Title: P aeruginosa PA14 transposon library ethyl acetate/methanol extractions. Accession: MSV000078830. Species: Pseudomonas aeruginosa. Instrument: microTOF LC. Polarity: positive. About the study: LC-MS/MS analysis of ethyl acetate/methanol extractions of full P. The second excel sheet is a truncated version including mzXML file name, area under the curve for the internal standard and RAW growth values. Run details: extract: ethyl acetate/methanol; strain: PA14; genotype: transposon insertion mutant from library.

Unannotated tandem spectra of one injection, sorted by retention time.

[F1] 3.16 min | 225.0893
| ProductMz | Height |
| ---: | ---: |
| 152.0499 | 6 |
| 153.0423 | 8 |
| 179.0631 | 100 |
| 180.0671 | 20 |
| 197.0734 | 10 |
| 207.0595 | 29 |
| 208.0622 | 6 |

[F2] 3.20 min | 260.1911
| ProductMz | Height |
| ---: | ---: |
| 93.0626 | 9 |
| 98.0592 | 12 |
| 111.0487 | 12 |
| 133.0603 | 10 |
| 145.0785 | 10 |
| 146.0698 | 9 |
| 147.0731 | 48 |
| 148.0787 | 16 |
| 159.0700 | 56 |
| 160.0733 | 16 |
| 162.0609 | 13 |
| 172.0825 | 29 |
| 175.0649 | 100 |
| 176.0712 | 47 |
| 184.0811 | 10 |
| 186.0945 | 36 |
| 188.0695 | 48 |
| 234.9411 | 10 |

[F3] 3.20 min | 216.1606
| ProductMz | Height |
| ---: | ---: |
| 92.0630 | 5 |
| 158.0636 | 11 |
| 159.0726 | 100 |
| 160.0762 | 19 |
| 172.0783 | 11 |
| 175.0634 | 4 |
| 184.0873 | 4 |
| 186.0992 | 4 |

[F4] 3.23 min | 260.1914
| ProductMz | Height |
| ---: | ---: |
| 107.0552 | 8 |
| 146.0644 | 11 |
| 147.0751 | 39 |
| 159.0705 | 56 |
| 160.0722 | 7 |
| 162.0573 | 24 |
| 172.0801 | 44 |
| 174.0578 | 8 |
| 175.0658 | 100 |
| 176.0748 | 45 |
| 183.0768 | 8 |
| 184.0786 | 8 |
| 186.0924 | 23 |
| 188.0757 | 47 |
| 189.0867 | 13 |
| 198.0950 | 13 |
| 202.1017 | 10 |
| 258.1418 | 9 |

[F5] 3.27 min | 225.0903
| ProductMz | Height |
| ---: | ---: |
| 152.0497 | 6 |
| 153.0496 | 4 |
| 178.0551 | 5 |
| 179.0626 | 100 |
| 180.0660 | 17 |
| 181.0746 | 5 |
| 207.0593 | 37 |
| 208.0611 | 8 |

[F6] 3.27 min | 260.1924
| ProductMz | Height |
| ---: | ---: |
| 120.0498 | 5 |
| 130.0698 | 7 |
| 144.0495 | 5 |
| 146.0621 | 9 |
| 147.0699 | 31 |
| 159.0742 | 48 |
| 160.0757 | 5 |
| 162.0572 | 17 |
| 172.0769 | 17 |
| 174.0641 | 8 |
| 175.0668 | 100 |
| 176.0751 | 9 |
| 186.0910 | 13 |
| 188.0789 | 15 |
| 189.0892 | 13 |
| 190.1267 | 7 |
| 203.0905 | 9 |
| 258.1623 | 11 |

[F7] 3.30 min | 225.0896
| ProductMz | Height |
| ---: | ---: |
| 152.0526 | 13 |
| 159.0707 | 5 |
| 170.0633 | 5 |
| 171.0573 | 5 |
| 179.0639 | 100 |
| 180.0683 | 13 |
| 197.0756 | 6 |
| 207.0595 | 36 |
| 208.0592 | 12 |

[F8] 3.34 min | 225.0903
| ProductMz | Height |
| ---: | ---: |
| 152.0531 | 10 |
| 153.0476 | 5 |
| 179.0643 | 100 |
| 180.0671 | 13 |
| 197.0751 | 5 |
| 207.0588 | 35 |
| 208.0632 | 6 |

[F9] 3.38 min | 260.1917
| ProductMz | Height |
| ---: | ---: |
| 130.0727 | 11 |
| 146.0647 | 17 |
| 147.0707 | 15 |
| 158.0692 | 5 |
| 159.0700 | 67 |
| 160.0768 | 10 |
| 162.0596 | 19 |
| 172.0809 | 18 |
| 173.0867 | 6 |
| 175.0656 | 100 |
| 176.0687 | 32 |
| 177.0863 | 5 |
| 188.0749 | 23 |
| 189.0791 | 7 |
| 191.0975 | 6 |
| 212.1148 | 5 |
| 242.1672 | 5 |
| 258.1772 | 9 |

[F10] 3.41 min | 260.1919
| ProductMz | Height |
| ---: | ---: |
| 130.0684 | 13 |
| 133.0557 | 4 |
| 144.0511 | 4 |
| 146.0630 | 18 |
| 147.0704 | 14 |
| 159.0718 | 45 |
| 162.0565 | 16 |
| 170.0605 | 6 |
| 172.0779 | 17 |
| 175.0669 | 100 |
| 176.0744 | 5 |
| 184.0783 | 5 |
| 186.0843 | 15 |
| 187.0566 | 5 |
| 188.0728 | 23 |
| 189.0787 | 6 |
| 198.0946 | 8 |

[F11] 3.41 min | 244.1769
| ProductMz | Height |
| ---: | ---: |
| 121.1558 | 18 |
| 130.0553 | 14 |
| 131.0677 | 20 |
| 154.0794 | 23 |
| 158.0609 | 14 |
| 159.0711 | 100 |
| 161.0803 | 16 |
| 172.0775 | 69 |
| 173.0828 | 32 |
| 175.0686 | 32 |
| 184.0886 | 32 |
| 185.0888 | 21 |
| 186.0676 | 30 |
| 189.0758 | 24 |
| 197.0822 | 22 |
| 212.1104 | 34 |
| 227.1318 | 18 |
| 242.1513 | 28 |

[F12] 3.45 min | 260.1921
| ProductMz | Height |
| ---: | ---: |
| 130.0699 | 6 |
| 146.0622 | 24 |
| 147.0709 | 13 |
| 158.0666 | 7 |
| 159.0699 | 40 |
| 160.0752 | 6 |
| 162.0580 | 14 |
| 172.0719 | 6 |
| 173.0825 | 8 |
| 174.0667 | 5 |
| 175.0661 | 100 |
| 176.0701 | 8 |
| 184.0870 | 6 |
| 186.0928 | 18 |
| 188.0714 | 39 |
| 200.1097 | 5 |
| 214.1243 | 6 |
| 258.1826 | 13 |

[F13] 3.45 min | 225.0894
| ProductMz | Height |
| ---: | ---: |
| 129.0469 | 7 |
| 130.0480 | 9 |
| 146.0686 | 8 |
| 152.0561 | 8 |
| 153.0562 | 9 |
| 154.0715 | 6 |
| 159.0700 | 8 |
| 171.0594 | 6 |
| 179.0623 | 100 |
| 180.0689 | 37 |
| 181.0701 | 9 |
| 184.0889 | 10 |
| 185.0792 | 14 |
| 186.0902 | 9 |
| 190.0851 | 7 |
| 197.0780 | 6 |
| 207.0596 | 37 |
| 210.1324 | 9 |

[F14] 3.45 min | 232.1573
| ProductMz | Height |
| ---: | ---: |
| 130.0699 | 16 |
| 146.0653 | 42 |
| 147.0718 | 12 |
| 158.0930 | 13 |
| 159.0692 | 27 |
| 174.0570 | 25 |
| 175.0657 | 100 |
| 176.0706 | 23 |
| 186.0503 | 24 |
| 187.0653 | 16 |
| 189.0846 | 15 |
| 230.1543 | 70 |

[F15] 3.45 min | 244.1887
| ProductMz | Height |
| ---: | ---: |
| 131.0385 | 10 |
| 147.0641 | 9 |
| 159.0699 | 100 |
| 160.0738 | 21 |
| 166.0693 | 7 |
| 168.0714 | 8 |
| 172.0794 | 36 |
| 173.0803 | 9 |
| 184.0806 | 18 |
| 185.0815 | 8 |
| 186.0676 | 8 |
| 203.0960 | 7 |
| 206.9842 | 8 |
| 213.1089 | 12 |
| 227.1223 | 9 |
| 242.1628 | 15 |

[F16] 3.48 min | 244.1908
| ProductMz | Height |
| ---: | ---: |
| 105.0465 | 16 |
| 132.0547 | 19 |
| 156.0798 | 14 |
| 158.0609 | 18 |
| 159.0708 | 100 |
| 160.0757 | 16 |
| 172.0767 | 76 |
| 173.0868 | 13 |
| 175.0700 | 33 |
| 177.0467 | 12 |
| 178.1062 | 13 |
| 184.0847 | 19 |
| 185.0878 | 32 |
| 186.0119 | 18 |
| 186.0989 | 19 |
| 187.1525 | 13 |
| 200.1094 | 14 |
| 242.1469 | 33 |

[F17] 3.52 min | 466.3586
| ProductMz | Height |
| ---: | ---: |
| 93.0749 | 14 |
| 147.1239 | 22 |
| 158.0833 | 23 |
| 159.1173 | 18 |
| 175.1224 | 17 |
| 199.1531 | 37 |
| 209.1359 | 33 |
| 213.1589 | 34 |
| 227.1528 | 20 |
| 228.1510 | 20 |
| 229.1659 | 20 |
| 239.1779 | 20 |
| 251.1869 | 17 |
| 319.2527 | 42 |
| 337.2576 | 68 |
| 338.2573 | 38 |
| 412.2879 | 100 |
| 413.2897 | 37 |

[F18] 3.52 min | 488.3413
| ProductMz | Height |
| ---: | ---: |
| 124.0141 | 49 |
| 149.0965 | 51 |
| 260.1773 | 100 |
| 271.0629 | 39 |
| 275.1994 | 71 |
| 286.1160 | 53 |
| 406.2233 | 47 |
| 412.2799 | 51 |
| 413.2638 | 73 |
| 414.2666 | 39 |
| 436.8154 | 53 |
| 444.3077 | 37 |

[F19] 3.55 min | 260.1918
| ProductMz | Height |
| ---: | ---: |
| 146.0622 | 11 |
| 147.0701 | 21 |
| 158.0629 | 7 |
| 159.0724 | 42 |
| 162.0584 | 13 |
| 172.0784 | 12 |
| 174.0587 | 6 |
| 175.0671 | 100 |
| 176.0693 | 12 |
| 186.0905 | 9 |
| 188.0737 | 18 |
| 258.1577 | 6 |

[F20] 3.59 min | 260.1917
| ProductMz | Height |
| ---: | ---: |
| 146.0647 | 15 |
| 147.0705 | 21 |
| 158.0594 | 7 |
| 159.0709 | 61 |
| 160.0746 | 7 |
| 162.0576 | 10 |
| 172.0818 | 9 |
| 175.0658 | 100 |
| 176.0724 | 29 |
| 184.0764 | 8 |
| 186.0880 | 19 |
| 188.0747 | 28 |
| 189.0805 | 9 |
| 198.0948 | 7 |
| 200.1044 | 5 |
| 258.1750 | 5 |

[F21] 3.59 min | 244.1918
| ProductMz | Height |
| ---: | ---: |
| 145.0536 | 7 |
| 146.0610 | 11 |
| 159.0720 | 100 |
| 160.0730 | 11 |
| 162.0651 | 7 |
| 168.0798 | 5 |
| 172.0751 | 28 |
| 173.0830 | 20 |
| 174.0953 | 9 |
| 175.0661 | 17 |
| 176.0728 | 7 |
| 184.0749 | 18 |
| 184.1909 | 5 |
| 185.0858 | 17 |
| 186.0990 | 11 |
| 196.0814 | 4 |
| 198.0948 | 9 |
| 242.1558 | 13 |

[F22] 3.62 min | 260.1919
| ProductMz | Height |
| ---: | ---: |
| 146.0593 | 10 |
| 147.0704 | 21 |
| 158.0620 | 5 |
| 159.0710 | 32 |
| 162.0581 | 10 |
| 172.0765 | 9 |
| 175.0661 | 100 |
| 176.0713 | 12 |
| 186.0940 | 18 |
| 188.0733 | 13 |
| 189.0804 | 5 |
| 258.1595 | 8 |

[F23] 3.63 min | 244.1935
| ProductMz | Height |
| ---: | ---: |
| 102.8631 | 7 |
| 120.0500 | 6 |
| 131.0825 | 5 |
| 147.0674 | 6 |
| 159.0720 | 100 |
| 160.0734 | 9 |
| 163.0606 | 6 |
| 168.0855 | 6 |
| 172.0788 | 43 |
| 175.0660 | 13 |
| 184.0797 | 28 |
| 185.0882 | 14 |
| 186.0908 | 10 |
| 189.0849 | 5 |
| 200.0864 | 6 |
| 219.1911 | 8 |
| 228.1036 | 5 |
| 242.1557 | 18 |

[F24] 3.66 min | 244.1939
| ProductMz | Height |
| ---: | ---: |
| 133.0898 | 4 |
| 146.0689 | 7 |
| 158.0632 | 12 |
| 159.0713 | 100 |
| 160.0786 | 13 |
| 162.0610 | 10 |
| 172.0828 | 22 |
| 173.0864 | 19 |
| 184.0801 | 17 |
| 185.0875 | 19 |
| 186.1035 | 7 |
| 216.0599 | 5 |
| 242.1569 | 19 |

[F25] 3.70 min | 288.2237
| ProductMz | Height |
| ---: | ---: |
| 146.0641 | 11 |
| 159.0693 | 44 |
| 160.0754 | 12 |
| 172.0869 | 14 |
| 173.0892 | 13 |
| 175.0681 | 13 |
| 183.0747 | 16 |
| 184.0774 | 17 |
| 185.0857 | 13 |
| 188.0887 | 9 |
| 193.1386 | 8 |
| 197.0828 | 9 |
| 198.0929 | 54 |
| 240.1482 | 9 |
| 270.1868 | 59 |
| 271.1858 | 19 |
| 272.1980 | 10 |
| 286.1829 | 100 |

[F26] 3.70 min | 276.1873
| ProductMz | Height |
| ---: | ---: |
| 123.1215 | 9 |
| 146.0724 | 8 |
| 147.0723 | 8 |
| 158.0614 | 5 |
| 160.0452 | 9 |
| 172.0033 | 6 |
| 175.0671 | 42 |
| 176.0647 | 9 |
| 178.0494 | 7 |
| 188.0739 | 10 |
| 190.9655 | 8 |
| 230.0623 | 8 |
| 273.2203 | 9 |
| 274.1858 | 100 |

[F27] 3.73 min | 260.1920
| ProductMz | Height |
| ---: | ---: |
| 130.0658 | 5 |
| 146.0639 | 15 |
| 147.0743 | 16 |
| 148.0759 | 4 |
| 158.0640 | 11 |
| 159.0712 | 71 |
| 160.0746 | 6 |
| 162.0626 | 22 |
| 172.0808 | 18 |
| 175.0657 | 100 |
| 176.0703 | 9 |
| 186.0939 | 18 |
| 187.1001 | 5 |
| 188.0737 | 21 |
| 189.0826 | 5 |
| 198.0905 | 6 |
| 214.1264 | 4 |
| 258.1636 | 6 |

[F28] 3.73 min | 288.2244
| ProductMz | Height |
| ---: | ---: |
| 158.0623 | 8 |
| 159.0719 | 34 |
| 160.0776 | 12 |
| 162.0577 | 7 |
| 172.0821 | 16 |
| 173.0861 | 5 |
| 175.0687 | 9 |
| 176.0761 | 4 |
| 184.0800 | 11 |
| 185.0790 | 7 |
| 198.0964 | 19 |
| 199.0972 | 7 |
| 212.1034 | 4 |
| 240.1415 | 8 |
| 270.1891 | 100 |
| 271.1925 | 26 |
| 272.1976 | 5 |
| 286.1849 | 28 |

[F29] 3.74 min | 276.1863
| ProductMz | Height |
| ---: | ---: |
| 119.0743 | 7 |
| 123.9077 | 8 |
| 146.0661 | 11 |
| 147.0666 | 19 |
| 159.0806 | 7 |
| 160.0710 | 7 |
| 160.1274 | 8 |
| 174.0541 | 16 |
| 175.0678 | 50 |
| 186.0557 | 8 |
| 188.0715 | 19 |
| 202.0893 | 18 |
| 202.9602 | 6 |
| 203.1009 | 8 |
| 207.0304 | 8 |
| 259.1595 | 9 |
| 273.2016 | 10 |
| 274.1868 | 100 |

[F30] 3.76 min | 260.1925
| ProductMz | Height |
| ---: | ---: |
| 130.0714 | 4 |
| 146.0618 | 15 |
| 147.0716 | 19 |
| 148.0715 | 5 |
| 158.0625 | 12 |
| 159.0706 | 74 |
| 160.0732 | 11 |
| 162.0578 | 16 |
| 172.0785 | 26 |
| 173.0814 | 4 |
| 175.0664 | 100 |
| 176.0694 | 15 |
| 184.0782 | 9 |
| 186.0922 | 27 |
| 188.0752 | 16 |
| 189.0784 | 4 |
| 198.0957 | 5 |
| 202.0872 | 5 |

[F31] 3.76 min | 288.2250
| ProductMz | Height |
| ---: | ---: |
| 146.0660 | 5 |
| 159.0704 | 56 |
| 160.0748 | 12 |
| 162.0586 | 7 |
| 168.0856 | 6 |
| 172.0805 | 10 |
| 174.0571 | 10 |
| 175.0640 | 16 |
| 183.0756 | 13 |
| 184.0811 | 22 |
| 185.0896 | 15 |
| 186.0911 | 13 |
| 198.0950 | 13 |
| 199.0965 | 7 |
| 226.1217 | 8 |
| 270.1896 | 100 |
| 271.1926 | 20 |
| 286.1871 | 31 |

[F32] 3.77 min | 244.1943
| ProductMz | Height |
| ---: | ---: |
| 102.0501 | 4 |
| 118.0747 | 4 |
| 146.0531 | 4 |
| 147.0735 | 5 |
| 159.0708 | 100 |
| 160.0731 | 21 |
| 162.0608 | 5 |
| 163.0604 | 5 |
| 172.0790 | 77 |
| 173.0838 | 24 |
| 174.0908 | 4 |
| 175.0623 | 23 |
| 178.0745 | 4 |
| 183.0767 | 5 |
| 184.0775 | 26 |
| 185.0868 | 9 |
| 186.0697 | 8 |
| 242.1586 | 10 |

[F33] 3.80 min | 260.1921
| ProductMz | Height |
| ---: | ---: |
| 146.0645 | 19 |
| 147.0709 | 15 |
| 158.0653 | 10 |
| 159.0719 | 84 |
| 160.0762 | 12 |
| 162.0586 | 22 |
| 172.0802 | 24 |
| 173.0874 | 7 |
| 175.0664 | 100 |
| 176.0740 | 16 |
| 183.0691 | 7 |
| 184.0770 | 12 |
| 186.0927 | 34 |
| 187.0951 | 6 |
| 188.0734 | 14 |
| 189.0770 | 8 |
| 198.0958 | 14 |
| 258.1559 | 13 |

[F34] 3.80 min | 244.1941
| ProductMz | Height |
| ---: | ---: |
| 129.0692 | 5 |
| 147.0760 | 7 |
| 156.0884 | 5 |
| 158.0669 | 11 |
| 159.0713 | 100 |
| 160.0727 | 28 |
| 168.0804 | 11 |
| 172.0814 | 84 |
| 173.0882 | 5 |
| 175.0672 | 21 |
| 177.0389 | 5 |
| 184.0810 | 40 |
| 185.0908 | 11 |
| 186.0924 | 10 |
| 198.0942 | 18 |
| 199.0746 | 6 |
| 212.0688 | 5 |
| 242.1604 | 55 |

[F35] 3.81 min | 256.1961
| ProductMz | Height |
| ---: | ---: |
| 129.0757 | 11 |
| 130.0681 | 16 |
| 146.0674 | 25 |
| 158.0619 | 30 |
| 159.0698 | 32 |
| 160.0794 | 18 |
| 172.0820 | 19 |
| 175.0686 | 44 |
| 183.0715 | 53 |
| 184.0786 | 82 |
| 185.0914 | 10 |
| 186.0605 | 48 |
| 188.0759 | 22 |
| 197.0920 | 9 |
| 198.0969 | 100 |
| 199.1069 | 14 |
| 212.1088 | 27 |
| 226.1320 | 19 |

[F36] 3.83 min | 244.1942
| ProductMz | Height |
| ---: | ---: |
| 130.0685 | 9 |
| 158.0634 | 7 |
| 159.0714 | 100 |
| 160.0773 | 15 |
| 172.0798 | 31 |
| 173.0853 | 6 |
| 175.0642 | 5 |
| 184.0805 | 62 |
| 185.0863 | 21 |
| 186.0897 | 11 |
| 242.1592 | 46 |

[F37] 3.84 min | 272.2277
| ProductMz | Height |
| ---: | ---: |
| 159.0712 | 83 |
| 160.0781 | 15 |
| 161.0726 | 5 |
| 168.0824 | 7 |
| 172.0793 | 50 |
| 173.0846 | 13 |
| 174.0886 | 5 |
| 175.0677 | 12 |
| 183.0668 | 7 |
| 184.0795 | 58 |
| 185.0868 | 34 |
| 186.0928 | 24 |
| 188.0822 | 4 |
| 198.0999 | 4 |
| 265.7997 | 4 |
| 270.1891 | 100 |

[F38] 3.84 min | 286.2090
| ProductMz | Height |
| ---: | ---: |
| 158.0650 | 29 |
| 159.0718 | 94 |
| 160.0791 | 24 |
| 162.0618 | 32 |
| 172.0812 | 31 |
| 174.0511 | 21 |
| 175.0656 | 100 |
| 176.0731 | 21 |
| 183.0733 | 30 |
| 184.0818 | 80 |
| 185.0673 | 20 |
| 186.0634 | 38 |
| 188.0795 | 28 |
| 198.0991 | 64 |
| 202.0894 | 22 |
| 212.1022 | 37 |
| 226.1285 | 22 |
| 284.2072 | 27 |

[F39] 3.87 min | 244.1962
| ProductMz | Height |
| ---: | ---: |
| 159.0724 | 100 |
| 160.0761 | 13 |
| 172.0801 | 24 |
| 173.0840 | 5 |

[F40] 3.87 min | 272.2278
| ProductMz | Height |
| ---: | ---: |
| 146.0686 | 7 |
| 156.0826 | 4 |
| 159.0710 | 95 |
| 160.0734 | 23 |
| 168.0826 | 12 |
| 172.0788 | 62 |
| 173.0828 | 34 |
| 174.9832 | 5 |
| 175.0660 | 10 |
| 183.0667 | 4 |
| 184.0791 | 99 |
| 185.0861 | 36 |
| 186.0923 | 9 |
| 198.0952 | 10 |
| 201.0906 | 5 |
| 212.1107 | 6 |
| 247.1918 | 5 |
| 270.1864 | 100 |

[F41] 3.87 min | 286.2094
| ProductMz | Height |
| ---: | ---: |
| 143.0949 | 12 |
| 145.0458 | 13 |
| 146.0655 | 16 |
| 158.0636 | 14 |
| 159.0730 | 100 |
| 162.0567 | 30 |
| 172.0791 | 31 |
| 175.0663 | 45 |
| 184.0771 | 58 |
| 186.0905 | 37 |
| 198.0956 | 55 |
| 199.1007 | 23 |
| 200.0939 | 14 |
| 212.1074 | 26 |
| 242.8020 | 19 |
| 254.1654 | 16 |
| 270.1817 | 18 |
| 284.1996 | 13 |

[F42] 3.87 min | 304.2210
| ProductMz | Height |
| ---: | ---: |
| 130.0262 | 9 |
| 132.0473 | 7 |
| 146.0686 | 13 |
| 147.0640 | 20 |
| 155.0780 | 7 |
| 158.0609 | 12 |
| 162.0606 | 6 |
| 172.0863 | 7 |
| 174.0906 | 8 |
| 188.0692 | 7 |
| 198.0988 | 29 |
| 200.0798 | 7 |
| 219.0209 | 8 |
| 256.1713 | 6 |
| 257.1720 | 6 |
| 259.7647 | 7 |
| 286.1849 | 100 |
| 287.1863 | 23 |

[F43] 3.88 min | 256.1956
| ProductMz | Height |
| ---: | ---: |
| 119.0741 | 10 |
| 132.0473 | 9 |
| 147.0706 | 16 |
| 159.0649 | 51 |
| 160.0706 | 13 |
| 161.0560 | 13 |
| 173.0828 | 10 |
| 174.0570 | 17 |
| 175.0670 | 73 |
| 184.0869 | 19 |
| 185.0915 | 14 |
| 186.0580 | 100 |
| 188.0842 | 16 |
| 198.0996 | 13 |
| 199.0928 | 11 |
| 200.9217 | 13 |
| 201.0843 | 11 |
| 213.1181 | 9 |

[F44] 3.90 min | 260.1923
| ProductMz | Height |
| ---: | ---: |
| 130.0689 | 5 |
| 146.0632 | 11 |
| 147.0720 | 20 |
| 158.0638 | 6 |
| 159.0717 | 40 |
| 160.0748 | 5 |
| 162.0585 | 10 |
| 172.0805 | 10 |
| 175.0664 | 100 |
| 176.0708 | 12 |
| 186.0945 | 13 |
| 188.0744 | 13 |
| 189.0790 | 5 |

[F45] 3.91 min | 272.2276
| ProductMz | Height |
| ---: | ---: |
| 146.0644 | 4 |
| 159.0708 | 100 |
| 160.0756 | 17 |
| 168.0854 | 10 |
| 172.0794 | 29 |
| 173.0857 | 18 |
| 175.0681 | 16 |
| 184.0800 | 56 |
| 185.0858 | 41 |
| 186.0900 | 25 |
| 188.0780 | 9 |
| 198.0947 | 12 |
| 199.1008 | 5 |
| 270.1895 | 99 |

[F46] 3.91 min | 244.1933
| ProductMz | Height |
| ---: | ---: |
| 130.0785 | 5 |
| 158.0689 | 5 |
| 159.0704 | 100 |
| 160.0768 | 16 |
| 172.0812 | 30 |
| 175.0676 | 7 |
| 186.0612 | 10 |
| 188.0605 | 5 |
| 192.0764 | 5 |
| 198.0588 | 5 |
| 200.0802 | 4 |
| 201.0844 | 4 |

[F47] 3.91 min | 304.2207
| ProductMz | Height |
| ---: | ---: |
| 146.0619 | 14 |
| 156.0479 | 6 |
| 159.0730 | 12 |
| 160.0769 | 8 |
| 162.0526 | 8 |
| 175.0683 | 10 |
| 176.0744 | 12 |
| 184.0830 | 14 |
| 185.0854 | 10 |
| 187.0828 | 5 |
| 188.0718 | 5 |
| 198.0966 | 16 |
| 212.1125 | 8 |
| 216.1157 | 4 |
| 286.1835 | 100 |
| 287.1870 | 28 |

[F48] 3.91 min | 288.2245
| ProductMz | Height |
| ---: | ---: |
| 130.0699 | 11 |
| 158.0581 | 10 |
| 159.0704 | 71 |
| 160.0827 | 19 |
| 162.0587 | 21 |
| 172.0772 | 27 |
| 173.0829 | 10 |
| 174.0597 | 21 |
| 175.0661 | 76 |
| 176.0690 | 10 |
| 184.0776 | 23 |
| 186.0854 | 10 |
| 188.0780 | 13 |
| 198.0956 | 41 |
| 212.1119 | 12 |
| 226.1232 | 15 |
| 270.1817 | 15 |
| 286.1859 | 100 |

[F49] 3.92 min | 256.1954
| ProductMz | Height |
| ---: | ---: |
| 119.0671 | 7 |
| 143.0797 | 8 |
| 146.0644 | 28 |
| 147.0759 | 20 |
| 158.0609 | 15 |
| 159.0711 | 100 |
| 160.0707 | 8 |
| 162.0526 | 10 |
| 172.0811 | 41 |
| 175.0671 | 70 |
| 176.0811 | 7 |
| 184.0798 | 39 |
| 185.0916 | 15 |
| 186.0641 | 33 |
| 188.0746 | 14 |
| 198.0947 | 10 |
| 202.0889 | 20 |
| 214.0964 | 12 |

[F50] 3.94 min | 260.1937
| ProductMz | Height |
| ---: | ---: |
| 130.0690 | 6 |
| 144.0478 | 4 |
| 146.0631 | 9 |
| 147.0706 | 14 |
| 158.0643 | 12 |
| 159.0717 | 100 |
| 160.0729 | 10 |
| 162.0580 | 18 |
| 163.0594 | 4 |
| 172.0797 | 27 |
| 173.0854 | 4 |
| 175.0663 | 56 |
| 176.0715 | 11 |
| 186.0938 | 32 |
| 187.0965 | 5 |
| 188.0736 | 9 |
| 200.1119 | 4 |

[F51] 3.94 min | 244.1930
| ProductMz | Height |
| ---: | ---: |
| 130.0261 | 19 |
| 141.0812 | 15 |
| 158.0607 | 41 |
| 159.0721 | 100 |
| 160.0785 | 38 |
| 172.0829 | 27 |
| 173.0910 | 13 |
| 185.0913 | 16 |
| 186.0551 | 51 |
| 187.0737 | 20 |
| 229.0472 | 21 |
| 242.1862 | 15 |

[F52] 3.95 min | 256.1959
| ProductMz | Height |
| ---: | ---: |
| 132.0398 | 11 |
| 133.1113 | 12 |
| 147.0695 | 25 |
| 158.0632 | 19 |
| 159.0734 | 79 |
| 162.0604 | 7 |
| 167.9134 | 14 |
| 172.0786 | 45 |
| 173.0869 | 10 |
| 174.0562 | 32 |
| 175.0675 | 100 |
| 184.0795 | 26 |
| 185.0913 | 14 |
| 186.0638 | 52 |
| 188.0777 | 8 |
| 189.0843 | 9 |
| 198.0944 | 10 |
| 200.0810 | 9 |

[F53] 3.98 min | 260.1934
| ProductMz | Height |
| ---: | ---: |
| 130.0699 | 6 |
| 146.0638 | 16 |
| 147.0724 | 28 |
| 158.0655 | 11 |
| 159.0718 | 69 |
| 160.0750 | 8 |
| 162.0586 | 18 |
| 163.0602 | 4 |
| 172.0806 | 20 |
| 175.0671 | 100 |
| 176.0692 | 14 |
| 186.0942 | 22 |
| 188.0748 | 21 |

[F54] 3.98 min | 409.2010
| ProductMz | Height |
| ---: | ---: |
| 257.0902 | 100 |
| 291.1619 | 93 |
| 327.2148 | 72 |
| 331.2165 | 83 |

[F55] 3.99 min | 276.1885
| ProductMz | Height |
| ---: | ---: |
| 131.0749 | 6 |
| 146.0624 | 10 |
| 147.0744 | 10 |
| 159.0721 | 32 |
| 160.0727 | 13 |
| 162.0525 | 6 |
| 173.0828 | 6 |
| 174.0616 | 6 |
| 175.0663 | 78 |
| 176.0764 | 10 |
| 178.0573 | 18 |
| 188.0726 | 35 |
| 189.0833 | 8 |
| 191.0882 | 6 |
| 202.0900 | 15 |
| 228.1223 | 7 |
| 273.2070 | 16 |
| 274.1845 | 100 |

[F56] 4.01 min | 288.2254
| ProductMz | Height |
| ---: | ---: |
| 146.0626 | 17 |
| 147.0688 | 13 |
| 159.0718 | 78 |
| 162.0579 | 27 |
| 167.0800 | 9 |
| 172.0800 | 24 |
| 175.0690 | 57 |
| 183.0751 | 10 |
| 184.0811 | 35 |
| 186.0830 | 13 |
| 187.0625 | 8 |
| 188.0756 | 11 |
| 198.0985 | 42 |
| 200.0785 | 13 |
| 202.0886 | 23 |
| 212.1130 | 12 |
| 226.1192 | 11 |
| 286.1855 | 100 |

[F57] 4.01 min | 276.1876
| ProductMz | Height |
| ---: | ---: |
| 119.0743 | 5 |
| 144.0498 | 5 |
| 146.0664 | 14 |
| 159.0715 | 8 |
| 162.0635 | 6 |
| 163.0605 | 5 |
| 172.0812 | 9 |
| 174.0573 | 5 |
| 175.0668 | 91 |
| 176.0656 | 13 |
| 177.0724 | 4 |
| 178.0577 | 8 |
| 186.0950 | 5 |
| 188.0763 | 17 |
| 189.0849 | 5 |
| 247.0220 | 5 |
| 273.2038 | 13 |
| 274.1831 | 100 |

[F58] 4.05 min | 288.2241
| ProductMz | Height |
| ---: | ---: |
| 146.0697 | 23 |
| 147.0719 | 14 |
| 158.0643 | 23 |
| 159.0721 | 67 |
| 160.0768 | 18 |
| 162.0568 | 32 |
| 163.0578 | 14 |
| 172.0814 | 46 |
| 173.0855 | 11 |
| 175.0667 | 55 |
| 184.0789 | 64 |
| 185.0873 | 18 |
| 186.0637 | 30 |
| 188.0751 | 18 |
| 198.0942 | 46 |
| 199.0994 | 15 |
| 270.1947 | 22 |
| 286.1842 | 100 |

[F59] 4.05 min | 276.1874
| ProductMz | Height |
| ---: | ---: |
| 146.0627 | 14 |
| 147.0699 | 9 |
| 158.0673 | 5 |
| 159.0698 | 23 |
| 168.0966 | 4 |
| 172.0791 | 8 |
| 174.0574 | 4 |
| 175.0653 | 45 |
| 176.0716 | 12 |
| 186.0910 | 6 |
| 188.0751 | 17 |
| 202.0916 | 14 |
| 273.2135 | 11 |
| 274.1847 | 100 |

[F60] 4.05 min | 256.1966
| ProductMz | Height |
| ---: | ---: |
| 65.9046 | 10 |
| 130.0702 | 10 |
| 146.0616 | 13 |
| 147.0666 | 23 |
| 159.0702 | 36 |
| 169.0897 | 7 |
| 172.0799 | 60 |
| 175.0667 | 99 |
| 176.0667 | 13 |
| 184.0797 | 45 |
| 185.0861 | 23 |
| 186.0602 | 100 |
| 187.0067 | 9 |
| 187.0648 | 19 |
| 188.0748 | 17 |
| 198.1041 | 19 |
| 214.1621 | 10 |
| 216.1255 | 9 |

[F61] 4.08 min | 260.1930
| ProductMz | Height |
| ---: | ---: |
| 146.0641 | 11 |
| 147.0709 | 16 |
| 175.0676 | 100 |
| 176.0712 | 12 |
| 188.0747 | 15 |
| 189.0805 | 5 |

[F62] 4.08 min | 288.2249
| ProductMz | Height |
| ---: | ---: |
| 146.0633 | 18 |
| 147.0731 | 12 |
| 158.0637 | 15 |
| 159.0730 | 51 |
| 162.0578 | 16 |
| 163.0622 | 10 |
| 172.0826 | 21 |
| 175.0665 | 64 |
| 176.0756 | 19 |
| 183.0691 | 22 |
| 184.0759 | 19 |
| 185.0843 | 16 |
| 186.0715 | 17 |
| 188.0721 | 17 |
| 198.0955 | 54 |
| 200.0891 | 10 |
| 226.1305 | 12 |
| 286.1843 | 100 |

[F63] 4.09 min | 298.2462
| ProductMz | Height |
| ---: | ---: |
| 144.0651 | 14 |
| 146.0303 | 22 |
| 158.0611 | 20 |
| 159.0721 | 100 |
| 160.0832 | 17 |
| 172.0778 | 59 |
| 173.0915 | 15 |
| 175.0679 | 21 |
| 176.0729 | 15 |
| 177.0469 | 14 |
| 185.0918 | 26 |
| 186.0992 | 18 |
| 198.0950 | 24 |
| 199.0921 | 21 |
| 210.0957 | 24 |
| 242.1572 | 17 |
| 283.1587 | 15 |
| 296.2054 | 19 |

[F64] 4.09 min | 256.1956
| ProductMz | Height |
| ---: | ---: |
| 107.0881 | 4 |
| 130.0656 | 4 |
| 146.0639 | 18 |
| 147.0729 | 9 |
| 159.0712 | 11 |
| 160.0750 | 5 |
| 168.0851 | 6 |
| 172.0793 | 21 |
| 175.0675 | 100 |
| 176.0752 | 6 |
| 184.0798 | 31 |
| 185.0921 | 7 |
| 186.0582 | 51 |
| 188.0732 | 21 |
| 198.0928 | 13 |

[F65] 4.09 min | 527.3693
| ProductMz | Height |
| ---: | ---: |
| 172.0783 | 4 |
| 260.1746 | 16 |
| 261.1848 | 5 |
| 268.1638 | 4 |
| 270.1898 | 100 |
| 271.1929 | 13 |
| 272.2037 | 15 |
| 287.1305 | 4 |
| 357.1959 | 14 |
| 381.2712 | 5 |
| 382.2772 | 5 |
| 437.1885 | 4 |
| 498.4379 | 6 |
| 511.1262 | 5 |

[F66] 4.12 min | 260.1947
| ProductMz | Height |
| ---: | ---: |
| 146.0649 | 10 |
| 147.0718 | 19 |
| 175.0681 | 100 |
| 176.0711 | 14 |
| 188.0746 | 14 |
| 189.0799 | 4 |

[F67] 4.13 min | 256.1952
| ProductMz | Height |
| ---: | ---: |
| 146.0643 | 15 |
| 147.0726 | 15 |
| 159.0719 | 54 |
| 160.0745 | 5 |
| 168.1014 | 5 |
| 169.0852 | 5 |
| 172.0829 | 24 |
| 173.0880 | 8 |
| 174.0604 | 10 |
| 175.0680 | 100 |
| 184.0798 | 44 |
| 185.0881 | 14 |
| 186.0611 | 59 |
| 188.0757 | 23 |
| 200.0735 | 10 |
| 201.0936 | 6 |
| 202.0920 | 9 |
| 210.0956 | 6 |

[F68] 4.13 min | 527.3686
| ProductMz | Height |
| ---: | ---: |
| 159.0643 | 7 |
| 160.0789 | 6 |
| 184.0785 | 8 |
| 186.0990 | 9 |
| 211.1317 | 7 |
| 259.2105 | 7 |
| 260.1644 | 15 |
| 261.1743 | 6 |
| 268.1743 | 12 |
| 270.1889 | 100 |
| 271.1909 | 13 |
| 272.2130 | 13 |
| 356.7362 | 9 |
| 357.1967 | 10 |
| 376.9642 | 6 |
| 381.2591 | 16 |
| 382.2797 | 7 |
| 495.1840 | 5 |

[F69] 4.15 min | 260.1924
| ProductMz | Height |
| ---: | ---: |
| 146.0641 | 10 |
| 147.0708 | 20 |
| 159.0716 | 7 |
| 175.0670 | 100 |
| 176.0719 | 14 |
| 186.0587 | 4 |
| 188.0744 | 16 |
| 258.1874 | 9 |

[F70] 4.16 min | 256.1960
| ProductMz | Height |
| ---: | ---: |
| 102.0501 | 4 |
| 146.0649 | 7 |
| 147.0661 | 10 |
| 159.0719 | 100 |
| 160.0771 | 13 |
| 168.0856 | 4 |
| 172.0828 | 47 |
| 173.0878 | 7 |
| 175.0670 | 27 |
| 176.0676 | 4 |
| 184.0785 | 40 |
| 185.0851 | 21 |
| 186.0587 | 77 |
| 187.0656 | 7 |
| 188.0756 | 7 |
| 189.0849 | 5 |
| 200.0844 | 6 |
| 202.0908 | 5 |

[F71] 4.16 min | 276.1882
| ProductMz | Height |
| ---: | ---: |
| 146.0627 | 9 |
| 147.0712 | 8 |
| 159.0716 | 18 |
| 160.0777 | 8 |
| 172.0809 | 4 |
| 174.0613 | 5 |
| 175.0677 | 58 |
| 176.0699 | 10 |
| 186.0970 | 5 |
| 188.0734 | 8 |
| 189.0814 | 6 |
| 202.0901 | 9 |
| 273.2117 | 7 |
| 274.1874 | 100 |

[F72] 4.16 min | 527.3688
| ProductMz | Height |
| ---: | ---: |
| 159.0725 | 6 |
| 185.0831 | 8 |
| 186.0904 | 7 |
| 187.0569 | 6 |
| 197.1362 | 6 |
| 239.1314 | 7 |
| 239.2300 | 9 |
| 244.1650 | 6 |
| 258.1864 | 18 |
| 270.1904 | 100 |
| 271.1874 | 14 |
| 272.2035 | 30 |
| 320.2425 | 7 |
| 323.0662 | 8 |
| 357.1929 | 7 |
| 358.1947 | 13 |
| 381.2646 | 7 |
| 382.2675 | 8 |

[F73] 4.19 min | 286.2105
| ProductMz | Height |
| ---: | ---: |
| 130.0707 | 23 |
| 146.0636 | 18 |
| 147.0720 | 10 |
| 158.0645 | 27 |
| 159.0712 | 92 |
| 160.0776 | 11 |
| 162.0578 | 23 |
| 172.0791 | 39 |
| 175.0667 | 81 |
| 176.0740 | 16 |
| 183.0723 | 20 |
| 184.0808 | 100 |
| 185.0835 | 38 |
| 186.0700 | 22 |
| 188.0738 | 25 |
| 198.0943 | 76 |
| 199.1004 | 16 |
| 200.0764 | 22 |

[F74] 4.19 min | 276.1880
| ProductMz | Height |
| ---: | ---: |
| 146.0622 | 11 |
| 147.0694 | 9 |
| 159.0708 | 16 |
| 160.0706 | 7 |
| 162.0589 | 6 |
| 175.0661 | 66 |
| 176.0694 | 13 |
| 186.0924 | 7 |
| 188.0750 | 15 |
| 189.0782 | 9 |
| 202.0892 | 6 |
| 273.2064 | 14 |
| 274.1850 | 100 |
